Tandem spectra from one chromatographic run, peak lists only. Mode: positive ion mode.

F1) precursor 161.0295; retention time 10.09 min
96.9377 <22> / 113.0192 <13> / 114.9484 <13> / 115.0145 <100> / 127.0345 <42> / 129.0302 <95> / 132.9583 <23> / 133.0251 <20> / 146.9732 <17> / 159.0128 <18>

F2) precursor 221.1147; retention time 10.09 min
84.9594 <29> / 90.9766 <94> / 106.0863 <36> / 144.0796 <8> / 170.0833 <18> / 175.0274 <17> / 180.0345 <15> / 192.9874 <13> / 203.0637 <100> / 221.1144 <89>

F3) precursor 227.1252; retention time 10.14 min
84.9597 <52> / 90.9765 <100> / 130.9069 <14> / 134.9585 <13> / 180.9687 <13> / 182.9906 <20> / 185.9289 <14> / 195.0994 <56> / 203.9377 <24> / 227.1273 <71>

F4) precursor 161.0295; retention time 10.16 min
96.9375 <22> / 113.0189 <15> / 114.9483 <14> / 115.0145 <100> / 127.0345 <41> / 129.0302 <95> / 132.9581 <24> / 133.0248 <20> / 146.9737 <20> / 159.0132 <20>

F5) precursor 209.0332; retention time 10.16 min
84.9596 <100> / 98.9865 <7> / 100.9582 <3> / 102.9701 <15> / 117.0000 <4> / 120.9811 <3> / 144.9904 <11> / 162.9990 <31> / 177.0085 <4> / 181.0078 <4>

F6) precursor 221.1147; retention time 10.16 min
84.9598 <21> / 90.9767 <74> / 106.0862 <29> / 144.0813 <8> / 170.0841 <15> / 175.0295 <10> / 180.0359 <10> / 203.0637 <74> / 207.0106 <11> / 221.1148 <100>

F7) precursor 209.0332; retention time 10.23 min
84.9596 <100> / 98.9866 <6> / 100.9585 <3> / 102.9701 <16> / 117.0007 <3> / 120.9807 <4> / 144.9903 <12> / 162.9990 <32> / 177.0094 <5> / 181.0086 <4>

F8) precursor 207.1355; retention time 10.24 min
84.9595 <46> / 98.9595 <52> / 142.9499 <33> / 146.9671 <27> / 160.9608 <59> / 164.9768 <18> / 165.0072 <19> / 178.9567 <49> / 192.9683 <37> / 207.1366 <100>

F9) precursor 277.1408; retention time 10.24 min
123.0415 <6> / 163.0325 <2> / 165.0491 <3> / 189.0483 <3> / 202.0563 <3> / 203.0636 <32> / 204.0674 <2> / 235.0353 <32> / 236.0377 <2> / 277.1409 <100>

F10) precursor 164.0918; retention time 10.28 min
72.9370 <22> / 88.9682 <26> / 90.9476 <28> / 99.9350 <31> / 104.9632 <100> / 117.9457 <37> / 119.0188 <51> / 122.9737 <23> / 132.9580 <26> / 150.9686 <27>

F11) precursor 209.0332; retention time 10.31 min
84.9596 <100> / 98.9863 <6> / 100.9580 <3> / 102.9701 <14> / 116.9998 <3> / 120.9806 <5> / 144.9905 <10> / 162.9985 <31> / 177.0118 <5> / 181.0072 <4>

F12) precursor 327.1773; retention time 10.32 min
84.9596 <2> / 98.9839 <39> / 121.0624 <4> / 123.0416 <4> / 137.0567 <10> / 174.9914 <10> / 196.0691 <2> / 197.0771 <5> / 251.0027 <2> / 327.1789 <100>

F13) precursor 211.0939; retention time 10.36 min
80.9476 <16> / 84.9591 <17> / 86.9549 <14> / 123.0420 <19> / 150.9675 <17> / 153.0544 <21> / 179.1033 <17> / 181.0488 <20> / 196.9949 <16> / 211.0920 <100>

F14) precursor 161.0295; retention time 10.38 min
96.9377 <19> / 113.0188 <15> / 114.9482 <13> / 115.0146 <100> / 127.0346 <44> / 129.0303 <94> / 132.9585 <22> / 133.0250 <19> / 146.9738 <15> / 159.0133 <17>

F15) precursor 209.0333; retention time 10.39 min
84.9595 <100> / 98.9864 <6> / 100.9580 <4> / 102.9701 <16> / 116.9972 <3> / 120.9807 <4> / 144.9904 <13> / 162.9993 <33> / 177.0098 <5> / 181.0065 <4>

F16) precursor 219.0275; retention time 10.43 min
84.9595 <5> / 141.0008 <10> / 156.9913 <4> / 175.0017 <15> / 178.0556 <5> / 186.9999 <12> / 190.9938 <16> / 203.1423 <5> / 205.0116 <100> / 219.0291 <10>

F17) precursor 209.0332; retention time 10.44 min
84.9596 <100> / 98.9864 <7> / 100.9582 <4> / 102.9699 <15> / 117.0002 <4> / 120.9801 <4> / 144.9906 <14> / 162.9992 <34> / 177.0104 <6> / 181.0088 <5>

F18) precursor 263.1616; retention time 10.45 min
84.9597 <100> / 165.0480 <17> / 174.9005 <24> / 192.9095 <36> / 216.9511 <62> / 231.0913 <39> / 234.9620 <64> / 248.9016 <31> / 248.9693 <26> / 249.1020 <54>

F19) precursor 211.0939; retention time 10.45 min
80.9482 <16> / 84.9596 <29> / 86.9547 <15> / 132.9575 <15> / 150.9693 <25> / 153.0544 <27> / 179.1062 <19> / 181.0496 <27> / 196.9972 <22> / 211.0910 <100>

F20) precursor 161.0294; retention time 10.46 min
96.9376 <20> / 113.0187 <14> / 114.9480 <15> / 115.0144 <100> / 127.0344 <42> / 129.0301 <91> / 132.9584 <23> / 133.0247 <19> / 146.9706 <16> / 159.0128 <16>

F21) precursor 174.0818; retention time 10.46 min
98.9594 <27> / 114.9641 <8> / 117.9658 <7> / 131.9816 <10> / 132.0807 <10> / 159.0150 <12> / 160.0140 <100> / 160.9626 <8> / 161.0101 <38> / 174.0828 <11>

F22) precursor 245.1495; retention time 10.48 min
157.0968 <10> / 183.9121 <51> / 198.9893 <8> / 199.9440 <14> / 201.9227 <24> / 203.9383 <11> / 213.9587 <17> / 217.9536 <33> / 231.9697 <17> / 245.1500 <100>

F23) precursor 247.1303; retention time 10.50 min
84.9595 <15> / 158.9281 <17> / 182.9022 <10> / 184.9115 <11> / 200.9485 <10> / 204.9341 <11> / 218.9500 <8> / 232.9269 <30> / 233.0426 <10> / 247.1308 <100>

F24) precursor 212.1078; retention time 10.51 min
83.0210 <28> / 84.9596 <100> / 88.9531 <33> / 116.9861 <18> / 134.9970 <32> / 153.0540 <50> / 168.9743 <39> / 180.1369 <21> / 181.0496 <46> / 198.9870 <73>

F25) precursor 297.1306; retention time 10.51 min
84.9600 <100> / 181.0818 <27> / 232.9269 <22> / 237.9099 <26> / 240.9156 <24> / 250.8993 <34> / 253.8658 <28> / 265.1421 <45> / 268.9120 <59> / 283.1030 <56>

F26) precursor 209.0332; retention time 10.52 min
84.9596 <100> / 98.9866 <7> / 100.9583 <3> / 102.9701 <16> / 117.0003 <4> / 120.9812 <4> / 144.9903 <12> / 162.9989 <30> / 177.0118 <5> / 181.0054 <4>

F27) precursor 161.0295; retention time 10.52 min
96.9376 <20> / 113.0188 <14> / 114.9482 <14> / 115.0145 <100> / 127.0344 <42> / 129.0302 <91> / 132.9583 <19> / 133.0248 <18> / 146.9706 <17> / 159.0128 <15>

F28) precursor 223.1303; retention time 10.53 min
84.9597 <28> / 90.9480 <14> / 145.9661 <29> / 163.0291 <18> / 163.9766 <35> / 177.9648 <51> / 177.9951 <14> / 191.1042 <23> / 195.9736 <16> / 223.1333 <100>

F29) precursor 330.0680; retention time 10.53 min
84.9597 <84> / 98.9842 <46> / 176.9892 <11> / 219.7877 <10> / 288.0561 <23> / 297.8751 <11> / 298.0430 <29> / 315.8882 <18> / 316.0524 <100> / 330.0660 <10>

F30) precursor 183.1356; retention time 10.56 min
84.9597 <90> / 86.9555 <100> / 86.9646 <42> / 90.9482 <31> / 104.9633 <89> / 118.9784 <33> / 122.9735 <35> / 132.9581 <24> / 136.9893 <37> / 150.9689 <47>

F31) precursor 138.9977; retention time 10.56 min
75.0994 <13> / 82.9469 <9> / 95.0089 <7> / 95.0852 <8> / 96.9622 <16> / 99.0031 <6> / 113.0188 <95> / 116.9675 <4> / 125.0394 <4> / 127.0344 <100>

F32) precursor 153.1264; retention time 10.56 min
60.0809 <7> / 90.9032 <4> / 95.0082 <5> / 99.0033 <11> / 106.9435 <10> / 108.9589 <10> / 113.0187 <100> / 123.0029 <9> / 127.0345 <11> / 141.0132 <55>

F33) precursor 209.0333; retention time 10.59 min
84.9596 <100> / 98.9865 <7> / 100.9583 <3> / 102.9701 <14> / 117.0002 <4> / 144.9903 <12> / 162.9595 <3> / 162.9989 <31> / 177.0093 <5> / 181.0044 <4>

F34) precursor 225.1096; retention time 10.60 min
84.9591 <4> / 132.9031 <6> / 132.9579 <2> / 146.9673 <2> / 150.9674 <3> / 164.9775 <3> / 178.9652 <3> / 193.1190 <21> / 210.9500 <6> / 225.1073 <100>

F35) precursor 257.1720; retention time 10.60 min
84.9596 <44> / 193.1193 <28> / 200.9186 <20> / 210.9503 <39> / 216.9127 <20> / 225.1457 <94> / 228.9605 <17> / 242.9286 <100> / 243.1053 <15> / 257.1730 <76>

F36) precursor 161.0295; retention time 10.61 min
96.9375 <20> / 113.0187 <14> / 114.9484 <14> / 115.0145 <100> / 127.0346 <45> / 129.0303 <93> / 132.9583 <20> / 133.0247 <19> / 146.9712 <18> / 159.0129 <17>

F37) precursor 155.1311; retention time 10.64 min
60.0810 <7> / 90.9033 <4> / 95.0081 <5> / 99.0033 <10> / 106.9435 <10> / 108.9591 <9> / 113.0189 <100> / 123.0032 <8> / 127.0344 <11> / 141.0134 <55>

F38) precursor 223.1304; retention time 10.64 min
84.9596 <29> / 127.9561 <17> / 145.9664 <40> / 163.0289 <21> / 163.9771 <36> / 177.9639 <54> / 177.9946 <16> / 191.0228 <24> / 191.1042 <28> / 223.1324 <100>

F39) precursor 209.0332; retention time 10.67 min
84.9596 <100> / 98.9863 <6> / 100.9581 <4> / 102.9701 <14> / 116.9972 <3> / 120.9806 <3> / 144.9903 <12> / 162.9987 <31> / 177.0116 <5> / 181.0068 <4>

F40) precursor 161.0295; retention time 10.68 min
96.9376 <21> / 113.0188 <15> / 114.9482 <14> / 115.0144 <100> / 127.0344 <46> / 129.0301 <97> / 132.9579 <21> / 133.0248 <20> / 146.9705 <18> / 159.0130 <16>

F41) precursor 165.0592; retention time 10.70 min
84.9596 <100> / 102.9702 <16> / 104.9480 <8> / 105.9648 <3> / 106.9636 <9> / 116.9858 <7> / 120.0200 <10> / 120.9807 <5> / 121.0164 <5> / 134.9964 <8>

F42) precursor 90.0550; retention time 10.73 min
72.0808 <100> / 90.0549 <26>

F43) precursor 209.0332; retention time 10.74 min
84.9596 <100> / 98.9867 <6> / 100.9582 <4> / 102.9701 <16> / 117.0006 <3> / 120.9809 <4> / 144.9903 <11> / 162.9993 <32> / 177.0096 <6> / 181.0065 <4>

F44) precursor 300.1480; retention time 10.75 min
242.1406 <2> / 250.1111 <3> / 268.1217 <32> / 269.1245 <2> / 286.1322 <100> / 287.1357 <6> / 300.1489 <8>

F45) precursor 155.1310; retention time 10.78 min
60.0809 <7> / 90.9027 <3> / 95.0081 <5> / 99.0031 <11> / 106.9433 <10> / 108.9589 <10> / 113.0187 <100> / 123.0028 <9> / 127.0344 <11> / 141.0133 <55>

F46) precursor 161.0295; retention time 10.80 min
96.9376 <18> / 113.0188 <15> / 114.9485 <14> / 115.0144 <100> / 127.0345 <43> / 129.0302 <90> / 132.9585 <21> / 133.0247 <18> / 146.9713 <17> / 159.0133 <12>

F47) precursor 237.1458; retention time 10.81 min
84.9597 <32> / 90.9768 <20> / 179.1058 <37> / 190.9512 <20> / 190.9964 <56> / 192.9647 <71> / 204.9647 <38> / 205.0123 <37> / 208.9605 <34> / 222.9745 <100>

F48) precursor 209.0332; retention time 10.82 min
84.9597 <100> / 98.9865 <8> / 100.9586 <4> / 102.9703 <12> / 135.0804 <7> / 144.9904 <15> / 162.9595 <3> / 162.9992 <28> / 177.0118 <4> / 181.0084 <3>

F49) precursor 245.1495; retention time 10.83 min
157.0963 <12> / 163.0324 <9> / 183.9117 <60> / 199.9437 <20> / 201.9220 <31> / 203.9380 <13> / 213.9586 <22> / 217.9539 <37> / 231.9696 <21> / 245.1490 <100>

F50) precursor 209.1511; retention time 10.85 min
84.9596 <100> / 98.9865 <6> / 102.9703 <16> / 120.9808 <4> / 135.0803 <13> / 144.9899 <9> / 162.9977 <28> / 177.0088 <5> / 181.0055 <4> / 209.1532 <6>

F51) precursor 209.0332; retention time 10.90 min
84.9596 <100> / 98.9866 <7> / 100.9577 <4> / 102.9701 <10> / 116.9970 <2> / 135.0810 <3> / 144.9901 <14> / 162.9983 <21> / 177.0087 <3> / 181.0063 <2>

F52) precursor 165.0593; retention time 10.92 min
84.9596 <100> / 102.9701 <17> / 104.9478 <10> / 105.9647 <3> / 106.9636 <10> / 116.9856 <7> / 120.0199 <10> / 120.9806 <5> / 121.0162 <5> / 134.9963 <8>

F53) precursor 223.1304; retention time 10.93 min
84.9595 <33> / 145.9662 <41> / 149.9614 <17> / 163.0283 <22> / 163.9763 <36> / 177.9636 <49> / 177.9948 <19> / 191.0231 <19> / 191.1031 <15> / 223.1323 <100>

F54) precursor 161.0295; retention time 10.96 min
96.9376 <20> / 113.0187 <15> / 114.9486 <11> / 115.0145 <98> / 127.0345 <42> / 129.0302 <100> / 132.9585 <21> / 133.0249 <19> / 146.9715 <18> / 159.0133 <14>

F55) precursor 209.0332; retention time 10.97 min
84.9596 <100> / 98.9866 <6> / 100.9584 <3> / 102.9701 <16> / 117.0004 <3> / 120.9808 <4> / 144.9904 <11> / 162.9991 <30> / 177.0100 <6> / 181.0056 <4>

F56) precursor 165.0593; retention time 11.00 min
84.9596 <100> / 102.9702 <17> / 104.9480 <9> / 105.9649 <3> / 106.9637 <9> / 116.9857 <7> / 120.0200 <10> / 120.9807 <6> / 121.0162 <5> / 134.9964 <8>

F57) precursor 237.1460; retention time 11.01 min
90.9768 <9> / 190.9978 <19> / 191.0643 <12> / 192.0707 <14> / 192.9633 <22> / 204.9666 <11> / 205.0132 <13> / 208.9614 <13> / 222.9743 <36> / 237.1498 <100>

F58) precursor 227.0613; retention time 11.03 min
84.9596 <50> / 90.9767 <100> / 130.9067 <22> / 134.9589 <21> / 180.9692 <16> / 182.9906 <22> / 186.9350 <14> / 195.1001 <18> / 203.9394 <19> / 213.0013 <16>

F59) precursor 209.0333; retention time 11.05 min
84.9596 <100> / 98.9867 <6> / 100.9581 <3> / 102.9701 <14> / 117.0002 <3> / 120.9807 <3> / 144.9903 <11> / 162.9988 <30> / 177.0077 <5> / 181.0061 <3>

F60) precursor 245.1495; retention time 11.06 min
157.0968 <10> / 183.9118 <41> / 199.9441 <14> / 201.9223 <22> / 203.9380 <10> / 213.9589 <14> / 217.9537 <27> / 219.9328 <7> / 231.9697 <14> / 245.1508 <100>

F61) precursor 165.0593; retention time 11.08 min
84.9595 <100> / 102.9701 <16> / 104.9478 <10> / 106.9636 <10> / 116.9856 <7> / 120.0198 <11> / 120.9805 <5> / 121.0162 <5> / 134.9963 <8> / 138.0303 <3>

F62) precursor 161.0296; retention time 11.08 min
96.9376 <16> / 113.0187 <14> / 114.9481 <12> / 115.0145 <100> / 127.0345 <44> / 129.0302 <97> / 132.9584 <20> / 133.0248 <18> / 146.9715 <15> / 147.0408 <12>

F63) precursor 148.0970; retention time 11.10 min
84.9596 <100> / 88.0756 <4> / 102.9701 <16> / 111.0230 <1> / 116.9855 <2> / 120.9807 <4> / 121.0272 <3> / 134.9962 <2> / 148.0939 <1>

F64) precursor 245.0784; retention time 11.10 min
157.0966 <14> / 171.0053 <16> / 183.9115 <46> / 199.9437 <15> / 201.9218 <22> / 203.9381 <10> / 213.9592 <17> / 217.9536 <30> / 231.9699 <16> / 245.0798 <100>

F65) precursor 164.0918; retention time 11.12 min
72.9371 <23> / 88.9684 <32> / 90.9477 <25> / 99.9351 <42> / 104.9634 <100> / 117.9458 <47> / 119.0189 <67> / 122.9739 <20> / 132.9582 <30> / 150.9688 <25>

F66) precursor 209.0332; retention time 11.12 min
84.9596 <100> / 98.9865 <6> / 100.9583 <3> / 102.9701 <15> / 120.9807 <3> / 144.9903 <11> / 149.0121 <3> / 162.9985 <30> / 177.0090 <5> / 181.0052 <4>

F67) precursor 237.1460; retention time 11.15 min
84.9595 <5> / 163.0021 <4> / 190.9966 <8> / 192.9633 <10> / 204.9653 <5> / 205.0127 <8> / 206.9803 <4> / 208.9611 <8> / 222.9748 <15> / 237.1476 <100>

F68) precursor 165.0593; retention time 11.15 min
84.9596 <100> / 102.9702 <16> / 104.9480 <10> / 105.9646 <3> / 106.9637 <10> / 116.9858 <7> / 120.0200 <11> / 120.9808 <6> / 121.0164 <5> / 134.9964 <8>

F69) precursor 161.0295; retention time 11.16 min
96.9375 <16> / 113.0188 <14> / 114.9484 <13> / 115.0145 <100> / 127.0344 <43> / 129.0301 <98> / 132.9586 <18> / 133.0249 <19> / 146.9713 <15> / 147.0403 <12>

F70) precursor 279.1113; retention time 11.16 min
84.9597 <28> / 158.9279 <25> / 186.9229 <14> / 204.9330 <19> / 205.0748 <47> / 214.9171 <16> / 223.0857 <18> / 232.9277 <100> / 233.0693 <17> / 250.9381 <49>

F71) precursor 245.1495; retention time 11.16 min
157.0967 <10> / 183.9119 <38> / 199.0628 <7> / 199.9433 <12> / 201.9222 <19> / 203.9379 <9> / 213.9593 <13> / 217.9541 <26> / 231.9691 <13> / 245.1499 <100>

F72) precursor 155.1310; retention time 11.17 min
60.0809 <9> / 90.9034 <3> / 95.0082 <5> / 99.0032 <11> / 106.9434 <11> / 108.9589 <11> / 113.0188 <100> / 123.0030 <9> / 127.0345 <12> / 141.0134 <54>

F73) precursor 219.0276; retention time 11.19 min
84.9593 <6> / 140.9993 <7> / 156.9904 <4> / 175.0011 <15> / 187.0007 <16> / 190.9942 <17> / 191.0596 <3> / 203.1426 <4> / 205.0114 <100> / 219.0292 <13>

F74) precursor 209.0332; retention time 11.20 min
84.9596 <100> / 98.9864 <5> / 100.9580 <3> / 102.9700 <15> / 116.9972 <3> / 120.9807 <4> / 144.9901 <11> / 162.9980 <30> / 177.0096 <5> / 181.0073 <4>

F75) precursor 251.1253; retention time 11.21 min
98.9842 <7> / 188.9689 <6> / 192.9641 <3> / 205.0105 <5> / 206.9796 <18> / 218.9807 <6> / 219.0518 <3> / 220.9944 <2> / 236.9909 <12> / 251.1236 <100>

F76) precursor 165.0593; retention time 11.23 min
84.9597 <100> / 102.9702 <17> / 104.9481 <10> / 105.9648 <3> / 106.9637 <11> / 116.9858 <7> / 120.0200 <12> / 120.9808 <6> / 121.0164 <6> / 134.9964 <8>

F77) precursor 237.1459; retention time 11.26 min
84.9601 <9> / 90.9764 <10> / 190.9979 <17> / 192.9631 <21> / 204.9664 <14> / 205.0127 <13> / 206.9827 <9> / 208.9618 <15> / 222.9740 <33> / 237.1493 <100>

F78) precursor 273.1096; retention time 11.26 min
84.9599 <42> / 182.9412 <32> / 183.9127 <43> / 200.9173 <29> / 201.9203 <30> / 202.9116 <83> / 227.9341 <28> / 230.9064 <29> / 258.8977 <100> / 259.0882 <37>

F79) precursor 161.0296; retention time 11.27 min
96.9375 <19> / 113.0189 <14> / 114.9485 <12> / 115.0145 <100> / 127.0345 <41> / 129.0302 <93> / 132.9582 <18> / 133.0248 <19> / 146.9718 <15> / 147.0404 <11>

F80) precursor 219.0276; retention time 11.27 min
84.9596 <6> / 141.0008 <7> / 156.9917 <4> / 172.9862 <5> / 173.0146 <3> / 175.0008 <16> / 187.0001 <15> / 190.9948 <17> / 203.1409 <7> / 205.0114 <100>

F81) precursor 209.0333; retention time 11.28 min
84.9596 <100> / 98.9866 <7> / 100.9585 <3> / 102.9701 <14> / 116.9972 <3> / 120.9806 <3> / 144.9902 <11> / 162.9987 <28> / 177.0114 <5> / 181.0058 <4>

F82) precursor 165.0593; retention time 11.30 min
84.9596 <100> / 102.9701 <17> / 104.9481 <10> / 106.9636 <11> / 116.9857 <7> / 120.0200 <12> / 120.9808 <6> / 121.0163 <6> / 134.9963 <8> / 138.0303 <3>

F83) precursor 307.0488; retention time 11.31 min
84.9593 <80> / 165.0484 <53> / 207.0305 <23> / 225.0436 <91> / 232.9281 <100> / 250.9396 <44> / 251.0228 <52> / 269.0340 <87> / 275.1175 <17> / 307.0475 <84>

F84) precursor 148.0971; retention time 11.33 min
84.9596 <100> / 88.0757 <4> / 102.9702 <16> / 111.0230 <1> / 116.9858 <3> / 120.9808 <4> / 121.0273 <2> / 134.9958 <2> / 148.0939 <1>

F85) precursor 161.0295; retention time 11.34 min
96.9377 <18> / 113.0189 <14> / 114.9481 <12> / 115.0146 <100> / 127.0345 <42> / 129.0303 <95> / 132.9582 <18> / 133.0250 <20> / 146.9715 <15> / 147.0410 <12>

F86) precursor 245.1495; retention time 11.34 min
157.0970 <7> / 183.9119 <50> / 198.9870 <4> / 199.9439 <16> / 201.9217 <11> / 213.9589 <13> / 217.9536 <18> / 231.0413 <4> / 231.9686 <9> / 245.1488 <100>

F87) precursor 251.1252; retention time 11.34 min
98.9841 <42> / 149.0594 <42> / 188.9688 <35> / 205.0085 <23> / 205.1218 <39> / 206.9794 <100> / 218.9807 <38> / 219.0485 <13> / 233.1162 <37> / 236.9915 <65>

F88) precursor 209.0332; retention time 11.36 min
84.9597 <100> / 98.9868 <6> / 100.9586 <3> / 102.9702 <14> / 116.9974 <3> / 120.9809 <3> / 144.9902 <12> / 162.9987 <29> / 177.0114 <5> / 181.0046 <3>

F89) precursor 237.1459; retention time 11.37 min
84.9599 <33> / 90.9772 <31> / 179.1066 <22> / 190.9511 <21> / 190.9962 <52> / 192.9649 <62> / 204.9650 <32> / 205.0117 <38> / 208.9612 <54> / 222.9744 <100>

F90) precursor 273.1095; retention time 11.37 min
84.9596 <39> / 90.9758 <22> / 182.9402 <27> / 183.9104 <53> / 200.9157 <27> / 201.9228 <30> / 202.9116 <67> / 218.9281 <26> / 227.9778 <22> / 258.8986 <100>

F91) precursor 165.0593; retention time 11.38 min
84.9596 <100> / 102.9702 <17> / 104.9480 <11> / 105.9647 <3> / 106.9637 <10> / 116.9857 <7> / 120.0199 <12> / 120.9807 <6> / 121.0164 <6> / 134.9963 <8>

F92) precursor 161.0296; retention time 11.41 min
96.9376 <18> / 113.0189 <12> / 114.9484 <11> / 115.0145 <100> / 127.0345 <43> / 129.0302 <96> / 132.9582 <18> / 133.0249 <19> / 146.9718 <16> / 147.0405 <11>

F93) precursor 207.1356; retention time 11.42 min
84.9595 <45> / 98.9595 <67> / 142.9497 <40> / 146.9679 <28> / 160.9603 <73> / 164.9781 <22> / 165.0076 <14> / 178.9570 <47> / 192.9685 <44> / 207.1369 <100>

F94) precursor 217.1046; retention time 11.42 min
80.9476 <7> / 97.1009 <4> / 125.0967 <8> / 185.0059 <11> / 186.9687 <6> / 189.0028 <9> / 202.9632 <14> / 203.0167 <34> / 203.1281 <4> / 217.1052 <100>

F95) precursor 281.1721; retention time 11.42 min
84.9595 <40> / 192.9091 <28> / 202.8951 <29> / 206.9305 <29> / 207.1360 <58> / 220.9041 <100> / 234.9236 <42> / 238.9526 <25> / 248.9663 <60> / 249.1496 <28>

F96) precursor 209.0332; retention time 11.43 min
84.9596 <100> / 98.9864 <5> / 100.9582 <3> / 102.9701 <15> / 116.9974 <3> / 120.9808 <4> / 144.9905 <11> / 162.9988 <30> / 177.0095 <6> / 181.0067 <4>

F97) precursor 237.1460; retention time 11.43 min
84.9599 <7> / 90.9768 <6> / 190.9527 <5> / 190.9976 <11> / 192.9639 <13> / 204.9656 <7> / 205.0132 <7> / 208.9613 <9> / 222.9751 <21> / 237.1482 <100>

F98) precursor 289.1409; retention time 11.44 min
84.9597 <10> / 90.9765 <48> / 200.9173 <4> / 220.9336 <22> / 224.9164 <5> / 242.9289 <41> / 257.1136 <100> / 258.1150 <7> / 260.9360 <11> / 289.1367 <60>

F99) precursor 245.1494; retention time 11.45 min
157.0970 <10> / 183.9122 <40> / 199.9440 <12> / 201.9224 <19> / 203.9378 <9> / 213.9594 <13> / 217.9539 <22> / 231.0518 <6> / 231.9696 <13> / 245.1509 <100>

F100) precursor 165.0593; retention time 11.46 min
84.9596 <100> / 102.9702 <15> / 104.9482 <11> / 105.9646 <3> / 106.9637 <11> / 116.9857 <7> / 120.0199 <12> / 120.9808 <5> / 121.0164 <6> / 134.9963 <7>

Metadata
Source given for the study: Mus musculus
Mass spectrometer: Q Exactive HF
Title: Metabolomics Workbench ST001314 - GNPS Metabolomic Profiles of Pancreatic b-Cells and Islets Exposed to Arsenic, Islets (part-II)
